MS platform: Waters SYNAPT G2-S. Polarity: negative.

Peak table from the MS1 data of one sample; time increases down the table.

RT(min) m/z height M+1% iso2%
8.97 750.536 2.4e3 - -
8.97 695.339 2.3e3 45 -
8.97 285.077 2.0e3 - -
8.97 561.306 2.0e3 51 -
8.97 538.321 1.5e3 - -
8.97 681.323 9.6e2 - -
8.97 832.509 9.5e2 - -
9.00 511.267 5.3e3 - -
9.00 499.266 2.5e3 - -
9.00 345.207 1.9e3 - -
9.00 518.287 1.8e3 - -
9.00 379.155 1.5e3 - -
9.00 547.285 1.1e3 - -
9.00 333.170 1.1e3 - -
9.02 388.249 9.6e3 - -
9.02 475.341 1.9e3 - -
9.02 446.292 1.3e3 - -
9.02 687.342 1.3e3 - -
9.02 793.374 1.2e3 - -
9.03 269.045 6.2e3 - -
9.03 441.252 4.8e3 - -
9.03 775.594 3.5e3 - -
9.03 883.444 1.6e3 - -
9.03 491.337 1.1e3 - -
9.03 477.304 1.1e3 - -
9.03 312.225 9.5e2 - -
9.03 557.309 9.3e2 - -
9.05 497.250 5.1e3 - -
9.05 551.258 4.9e3 - -
9.05 843.411 4.3e3 47 21
9.05 827.414 2.1e3 49 -
9.07 255.233 7.1e3 - -
9.07 513.342 7.0e3 - -
9.07 583.196 3.9e3 - -
9.07 624.198 1.5e3 - -
9.07 535.321 1.2e3 - -
9.07 954.536 9.4e2 - -
9.08 471.347 8.7e3 - -
9.08 671.340 8.0e3 30 -
9.08 597.303 6.2e3 39 -
